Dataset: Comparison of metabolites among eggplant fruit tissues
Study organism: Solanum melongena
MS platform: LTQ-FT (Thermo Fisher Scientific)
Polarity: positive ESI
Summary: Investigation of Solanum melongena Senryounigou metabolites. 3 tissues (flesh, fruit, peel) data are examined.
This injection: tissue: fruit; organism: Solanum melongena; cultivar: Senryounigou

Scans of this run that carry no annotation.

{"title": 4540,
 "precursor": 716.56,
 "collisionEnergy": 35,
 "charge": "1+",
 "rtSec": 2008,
 "mz_values": [517.55,534.49,535.44,536.53,552.12,553.16,575.52,696.45,697.45,698.48],
 "intensity_values": [2,9,13,2,4,4,1,48,100,19]}

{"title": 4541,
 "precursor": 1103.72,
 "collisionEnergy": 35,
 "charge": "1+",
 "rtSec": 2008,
 "mz_values": [339.28,357.26,372.29,391.28,485.42,486.36,487.37,504.31,514.31,536.04,598.24,607.38,608.43,632.24,647.39,648.27,649.53,665.36,666.34,667.42,668.28,745.67,834.60,859.64,875.70,891.53,892.43,893.53,894.53,970.81,1043.51,1044.50,1045.60,1083.69,1084.61,1085.64],
 "intensity_values": [8,3,3,3,11,13,4,6,5,3,3,12,3,3,20,7,2,100,44,8,2,2,3,4,3,3,15,7,3,2,37,20,7,19,17,5]}

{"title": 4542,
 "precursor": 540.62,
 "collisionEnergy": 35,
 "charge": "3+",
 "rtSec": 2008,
 "mz_values": [404.76,453.94,456.45,482.02,491.56,497.82,498.47,509.88,525.69,526.30,582.98,626.36,680.10,681.16,736.70,737.55],
 "intensity_values": [1,1,1,1,14,4,3,9,3,2,1,2,8,1,100,16]}

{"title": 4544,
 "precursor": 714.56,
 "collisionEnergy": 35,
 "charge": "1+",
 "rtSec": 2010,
 "mz_values": [516.45,534.39,552.42,696.39],
 "intensity_values": [3,17,2,100]}

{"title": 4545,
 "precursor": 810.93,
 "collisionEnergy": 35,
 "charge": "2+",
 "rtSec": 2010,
 "mz_values": [308.28,421.32,439.00,456.26,538.27,555.38,609.50,657.87,665.94,666.63,667.50,678.77,680.11,681.12,682.20,722.40,723.21,727.83,728.45,736.67,737.76,787.90,788.64,793.62,794.59,994.43,995.69,1065.53,1066.56,1164.60,1165.62,1166.67,1221.70,1222.68,1223.79,1358.59],
 "intensity_values": [2,2,2,2,2,2,1,2,12,10,4,2,71,12,3,12,13,6,2,100,16,9,7,9,2,5,2,12,6,19,13,3,9,7,3,1]}

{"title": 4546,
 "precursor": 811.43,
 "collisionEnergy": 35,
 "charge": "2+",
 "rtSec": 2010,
 "mz_values": [308.36,439.35,456.43,538.35,609.36,666.16,667.26,672.14,680.16,681.17,682.19,713.83,722.72,727.74,728.68,736.66,737.61,738.54,780.60,788.27,789.12,793.25,794.22,994.70,995.56,1065.58,1066.61,1067.60,1164.59,1165.64,1166.66,1181.55,1221.69,1222.68,1223.79,1359.77],
 "intensity_values": [3,2,2,1,2,19,4,1,61,9,1,1,15,6,3,100,22,3,2,16,4,8,4,7,2,7,6,2,15,11,4,1,7,5,2,2]}

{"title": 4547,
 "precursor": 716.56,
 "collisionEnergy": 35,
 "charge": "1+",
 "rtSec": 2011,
 "mz_values": [516.51,517.65,534.45,535.45,536.43,552.20,553.27,575.54,696.39,697.41,698.45],
 "intensity_values": [1,2,12,15,2,4,4,2,47,100,19]}

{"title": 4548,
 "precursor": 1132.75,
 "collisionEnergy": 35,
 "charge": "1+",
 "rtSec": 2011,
 "mz_values": [665.34,892.41,1043.59,1083.92,1101.46,1102.25,1102.99],
 "intensity_values": [6,1,5,1,100,3,1]}

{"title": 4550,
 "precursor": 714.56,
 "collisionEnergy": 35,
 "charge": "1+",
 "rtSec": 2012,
 "mz_values": [516.49,534.44,552.19,696.41],
 "intensity_values": [2,17,2,100]}

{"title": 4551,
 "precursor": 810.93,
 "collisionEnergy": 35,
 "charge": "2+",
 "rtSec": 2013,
 "mz_values": [308.35,421.33,456.38,538.55,555.42,626.54,657.23,666.00,666.75,667.67,671.35,680.16,681.11,714.54,722.64,723.63,728.13,736.61,737.58,738.56,788.14,789.15,793.25,794.11,994.50,995.46,1065.56,1066.53,1067.45,1164.63,1165.69,1166.70,1221.67,1222.63,1223.71,1358.70],
 "intensity_values": [3,3,3,1,3,2,2,18,7,2,3,68,12,2,17,6,4,100,24,3,18,4,10,6,5,5,7,7,4,18,12,3,7,5,2,4]}

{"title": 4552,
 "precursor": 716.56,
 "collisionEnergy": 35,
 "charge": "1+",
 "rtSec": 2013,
 "mz_values": [516.58,534.46,535.42,536.41,552.07,553.16,696.39,697.41,698.49],
 "intensity_values": [1,10,14,2,4,4,47,100,19]}

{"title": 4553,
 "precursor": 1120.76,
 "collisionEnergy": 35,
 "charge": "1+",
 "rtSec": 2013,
 "mz_values": [358.18,456.41,487.77,545.54,570.53,608.43,647.72,648.37,665.31,666.47,667.39,726.68,745.52,809.50,860.91,861.52,875.34,877.06,877.96,892.84,893.62,894.54,970.45,973.20,995.75,1008.69,1044.37,1045.48,1084.61,1085.83,1088.17,1089.04,1094.66,1101.83,1102.58,1103.68],
 "intensity_values": [2,2,2,3,2,4,6,5,48,53,7,2,4,3,2,2,2,2,3,10,25,3,3,2,4,2,60,3,41,4,5,2,3,81,100,4]}

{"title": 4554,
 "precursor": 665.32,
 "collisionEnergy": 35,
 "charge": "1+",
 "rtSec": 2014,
 "mz_values": [247.40,275.32,283.14,291.15,293.33,310.23,337.03,338.54,339.40,343.24,393.42,419.28,437.46,452.92,455.23,473.07,475.25,544.19,552.46,553.81,570.90,579.92,593.68,611.42,627.73,629.16,639.55,645.11,646.85,647.62],
 "intensity_values": [1,5,9,2,48,3,1,5,2,1,2,6,37,2,100,62,2,3,4,2,3,4,2,1,5,19,3,7,29,12]}

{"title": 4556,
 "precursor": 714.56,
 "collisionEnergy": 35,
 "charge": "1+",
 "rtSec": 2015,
 "mz_values": [516.62,534.37,552.09,696.39],
 "intensity_values": [2,15,2,100]}

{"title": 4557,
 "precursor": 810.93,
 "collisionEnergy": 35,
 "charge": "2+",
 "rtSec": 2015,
 "mz_values": [308.21,421.22,438.98,456.27,555.22,626.48,665.92,666.59,667.47,671.28,679.50,680.17,681.12,722.70,723.78,727.64,728.55,736.64,737.57,780.30,788.16,789.18,793.14,794.02,794.91,994.52,995.58,1065.61,1066.61,1067.63,1164.64,1165.63,1166.65,1167.84,1221.75,1222.77],
 "intensity_values": [4,2,2,2,2,2,10,10,2,2,5,47,11,18,2,5,2,100,19,1,13,3,7,4,3,5,2,12,8,2,20,14,3,1,9,4]}

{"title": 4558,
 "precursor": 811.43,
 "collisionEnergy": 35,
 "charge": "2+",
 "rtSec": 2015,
 "mz_values": [308.23,309.37,421.36,438.55,456.35,538.31,665.94,666.74,671.21,680.19,681.15,688.69,714.24,722.43,723.15,727.80,728.60,736.66,737.55,738.46,780.77,788.20,789.27,792.88,793.62,794.71,994.59,995.51,1065.58,1066.72,1164.70,1165.64,1166.73,1221.58,1222.67,1223.81],
 "intensity_values": [2,1,1,1,2,3,8,7,2,56,10,1,2,6,8,6,2,100,19,2,1,17,3,3,10,1,5,3,8,5,17,10,4,10,6,3]}

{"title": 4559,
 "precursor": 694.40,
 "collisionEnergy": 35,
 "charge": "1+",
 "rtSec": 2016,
 "mz_values": [243.31,245.31,261.33,269.19,270.40,317.63,335.30,336.33,347.48,353.22,405.32,419.39,443.62,461.40,469.12,479.14,497.40,508.61,509.57,512.79,514.16,514.90,515.64,596.00,632.29,659.24,674.46,677.37],
 "intensity_values": [11,1,18,2,1,2,22,2,1,95,5,2,1,4,2,3,100,1,1,1,13,26,1,2,3,44,1,1]}

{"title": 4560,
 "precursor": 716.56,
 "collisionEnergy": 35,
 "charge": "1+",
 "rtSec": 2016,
 "mz_values": [517.53,534.44,535.41,536.39,552.17,553.19,575.54,696.37,697.42,698.43],
 "intensity_values": [1,13,13,1,4,2,1,62,100,18]}

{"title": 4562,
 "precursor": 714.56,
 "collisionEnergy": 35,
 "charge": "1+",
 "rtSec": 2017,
 "mz_values": [516.46,534.36,552.19,696.41],
 "intensity_values": [3,16,2,100]}

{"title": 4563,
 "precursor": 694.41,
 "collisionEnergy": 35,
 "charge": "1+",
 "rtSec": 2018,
 "mz_values": [229.18,243.32,261.38,279.38,317.24,335.34,353.33,377.48,395.27,405.40,443.28,461.27,479.50,497.37,501.03,513.79,514.42,515.06,581.61,582.66,659.28,676.68],
 "intensity_values": [2,10,17,1,1,20,80,1,1,1,2,6,3,100,2,5,9,22,1,1,43,2]}

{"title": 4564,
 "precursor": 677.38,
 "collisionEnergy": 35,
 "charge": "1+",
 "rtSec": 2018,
 "mz_values": [215.26,233.47,243.23,245.41,251.07,253.33,261.29,293.47,299.37,317.46,335.41,339.64,353.31,357.45,375.00,403.38,405.20,418.97,429.08,431.57,443.43,453.13,461.50,479.39,497.26,514.88,515.48,545.39,548.29,564.43,594.44,596.49,641.19,657.60,659.14,659.97],
 "intensity_values": [2,2,14,2,2,2,25,2,2,1,24,1,79,1,1,1,3,1,2,1,3,1,4,1,100,10,6,2,2,2,3,2,1,2,35,3]}

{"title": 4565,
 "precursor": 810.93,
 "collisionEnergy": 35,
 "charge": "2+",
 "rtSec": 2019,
 "mz_values": [308.32,421.39,439.34,456.46,538.30,666.17,667.05,679.50,680.15,681.02,722.73,723.49,727.72,728.54,736.38,737.14,738.21,764.16,780.43,788.21,789.22,793.30,794.15,994.53,995.57,1065.53,1066.62,1136.78,1164.63,1165.63,1166.65,1181.74,1221.67,1222.70,1223.69,1224.76],
 "intensity_values": [6,3,3,3,2,27,5,5,91,15,29,5,9,5,87,100,9,3,3,24,7,11,5,8,4,13,7,2,30,15,6,2,14,10,3,2]}

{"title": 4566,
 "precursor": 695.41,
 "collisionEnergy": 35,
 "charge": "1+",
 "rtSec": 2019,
 "mz_values": [243.35,261.25,262.41,279.24,335.32,336.36,353.21,354.31,358.39,405.27,443.62,461.46,479.36,497.29,498.37,513.40,514.12,514.94,516.06,516.82,615.49,659.22,660.23,676.72],
 "intensity_values": [7,13,7,2,18,2,81,12,4,2,2,3,2,100,21,3,6,41,10,1,2,41,11,7]}

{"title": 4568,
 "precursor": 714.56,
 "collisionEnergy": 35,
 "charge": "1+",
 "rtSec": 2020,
 "mz_values": [516.46,534.41,552.06,696.39],
 "intensity_values": [2,17,2,100]}

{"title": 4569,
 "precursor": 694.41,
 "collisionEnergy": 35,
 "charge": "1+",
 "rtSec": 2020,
 "mz_values": [243.37,261.31,317.33,335.36,353.27,405.27,443.45,461.41,479.35,497.29,513.73,514.75,659.24],
 "intensity_values": [13,17,2,21,80,3,1,3,3,100,4,37,41]}

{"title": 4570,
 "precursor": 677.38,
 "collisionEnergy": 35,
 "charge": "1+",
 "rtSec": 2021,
 "mz_values": [191.27,215.46,233.17,243.30,261.36,275.39,279.28,301.20,317.33,335.29,341.57,353.30,369.53,378.08,387.30,401.44,405.42,419.63,443.54,461.49,479.42,497.28,513.41,514.91,563.27,587.28,627.73,640.62,659.23],
 "intensity_values": [1,2,1,16,21,1,3,1,1,21,2,88,2,1,1,2,1,1,6,5,15,100,1,8,1,1,1,1,50]}

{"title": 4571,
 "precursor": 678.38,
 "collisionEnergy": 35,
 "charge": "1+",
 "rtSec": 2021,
 "mz_values": [229.41,243.36,261.32,262.39,263.45,279.46,317.38,335.39,336.40,353.27,354.44,387.56,395.20,405.27,443.37,445.53,461.36,479.45,497.33,498.36,513.68,514.28,514.95,516.15,568.12,659.16,660.26],
 "intensity_values": [1,16,14,2,1,1,2,27,3,79,7,1,2,2,2,1,7,8,100,9,2,2,16,2,2,44,9]}

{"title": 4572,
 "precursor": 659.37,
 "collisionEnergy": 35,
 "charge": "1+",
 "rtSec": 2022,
 "mz_values": [225.28,243.51,259.25,261.30,273.21,291.37,295.14,303.36,309.42,315.33,317.47,323.32,327.28,331.35,333.32,335.34,336.23,341.31,345.35,351.32,369.36,377.34,387.37,389.36,401.49,405.30,419.29,425.52,443.40,444.36,461.33,462.30,479.36,480.37,497.40,641.29],
 "intensity_values": [9,7,6,13,8,7,7,16,8,10,10,8,16,7,9,84,8,9,11,36,46,30,27,7,10,16,16,12,100,19,43,7,82,17,26,8]}

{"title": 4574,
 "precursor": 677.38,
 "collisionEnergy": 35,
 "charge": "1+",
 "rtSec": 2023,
 "mz_values": [193.14,200.99,223.21,243.32,261.20,263.27,279.43,298.77,317.49,335.40,351.42,353.36,369.29,395.36,405.23,407.44,419.37,443.34,461.33,479.51,497.38,499.54,514.74,548.20,581.80,631.77,659.28],
 "intensity_values": [1,1,2,13,23,2,3,1,2,10,2,75,3,1,3,2,3,3,1,6,100,1,4,1,1,1,43]}

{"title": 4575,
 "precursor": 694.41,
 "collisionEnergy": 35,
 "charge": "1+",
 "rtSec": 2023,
 "mz_values": [243.24,261.28,279.28,317.27,335.27,353.25,443.43,461.43,479.34,497.36,514.32,515.10,659.30],
 "intensity_values": [11,16,1,1,18,73,2,2,3,100,18,19,46]}

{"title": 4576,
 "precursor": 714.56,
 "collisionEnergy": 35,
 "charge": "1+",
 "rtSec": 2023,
 "mz_values": [516.50,534.39,552.25,696.39],
 "intensity_values": [3,17,2,100]}

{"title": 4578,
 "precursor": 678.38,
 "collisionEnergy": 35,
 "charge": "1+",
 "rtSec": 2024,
 "mz_values": [200.97,218.92,243.27,244.24,261.24,262.33,263.57,317.20,335.34,336.35,351.45,353.28,354.28,405.59,413.20,423.49,443.37,461.44,462.10,465.51,479.36,480.52,497.30,498.37,514.91,554.18,641.34,643.31,659.22,660.33],
 "intensity_values": [1,2,13,2,19,2,2,1,23,2,2,100,6,3,2,2,2,2,2,1,7,3,92,12,27,2,1,2,53,8]}

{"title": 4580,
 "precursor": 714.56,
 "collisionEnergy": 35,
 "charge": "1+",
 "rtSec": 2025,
 "mz_values": [516.57,534.43,552.13,696.39],
 "intensity_values": [3,18,2,100]}

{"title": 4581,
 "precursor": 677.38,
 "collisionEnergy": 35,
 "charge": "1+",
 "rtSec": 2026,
 "mz_values": [205.55,221.31,227.31,229.24,243.29,259.41,261.28,279.41,282.79,291.26,292.27,335.43,345.45,351.40,353.33,363.40,401.49,405.31,407.31,419.34,425.46,434.30,443.46,452.44,461.24,472.22,479.51,497.34,515.06,546.51,562.55,567.17,623.79,659.17],
 "intensity_values": [1,1,1,4,20,1,26,2,2,2,1,32,4,2,100,1,2,8,2,3,2,2,4,1,3,1,3,73,12,2,2,2,2,46]}

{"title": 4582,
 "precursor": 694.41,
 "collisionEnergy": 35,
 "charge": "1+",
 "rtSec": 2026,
 "mz_values": [243.32,261.34,279.25,317.42,335.38,353.26,405.34,443.46,461.32,479.28,497.25,514.43,515.07,581.45,659.26,675.89],
 "intensity_values": [7,16,2,1,24,75,3,2,4,2,100,22,17,1,41,1]}

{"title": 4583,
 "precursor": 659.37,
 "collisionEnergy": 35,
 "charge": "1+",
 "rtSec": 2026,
 "mz_values": [213.33,215.25,236.54,243.29,261.41,277.37,287.39,299.46,303.47,315.38,322.91,327.33,331.31,335.33,341.30,351.23,352.49,369.38,377.34,381.52,387.31,405.32,407.46,415.48,419.34,425.42,426.59,431.35,443.45,444.48,461.45,479.36,480.38,495.42,497.29,641.26],
 "intensity_values": [8,10,8,8,16,7,8,6,9,7,11,21,7,100,14,26,6,43,34,7,24,14,7,6,16,16,7,8,84,14,55,77,10,6,33,6]}

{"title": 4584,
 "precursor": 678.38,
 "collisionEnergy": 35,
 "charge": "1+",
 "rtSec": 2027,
 "mz_values": [228.95,243.32,244.54,245.36,261.50,262.32,263.42,268.93,279.51,335.34,336.14,353.24,354.35,355.27,369.43,395.52,396.47,403.22,405.31,406.14,442.57,443.47,444.34,461.29,469.29,479.35,484.87,497.26,498.35,514.38,515.16,548.60,565.59,618.29,659.21,660.17],
 "intensity_values": [4,18,2,2,25,4,1,2,2,40,2,100,13,1,2,2,1,2,4,1,2,7,2,6,4,10,2,83,11,16,7,6,1,2,36,13]}

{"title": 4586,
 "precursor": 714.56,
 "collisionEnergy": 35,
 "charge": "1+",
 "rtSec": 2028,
 "mz_values": [516.58,534.47,552.15,696.40],
 "intensity_values": [2,17,2,100]}

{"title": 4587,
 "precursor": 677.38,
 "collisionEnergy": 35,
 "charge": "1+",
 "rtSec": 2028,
 "mz_values": [193.34,207.45,233.08,237.36,243.33,253.29,261.33,279.30,293.34,297.40,310.56,321.10,323.15,335.34,343.07,349.26,350.59,351.21,353.36,355.35,405.39,419.84,428.57,431.55,441.03,443.39,461.51,467.52,497.32,514.55,531.05,578.17,613.41,657.95,659.18,661.83],
 "intensity_values": [5,3,3,2,16,3,20,3,9,5,2,2,2,27,3,2,7,3,100,4,3,17,3,8,4,7,5,6,100,9,9,3,4,2,57,19]}

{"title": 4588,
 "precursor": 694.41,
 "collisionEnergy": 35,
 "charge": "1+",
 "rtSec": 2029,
 "mz_values": [243.23,247.34,261.26,335.38,353.26,405.23,443.49,453.43,461.32,468.87,475.94,479.43,484.60,497.31,500.62,513.86,514.91,630.37,659.19,676.34],
 "intensity_values": [5,1,12,22,77,2,1,1,3,3,1,1,1,100,3,7,30,1,33,2]}
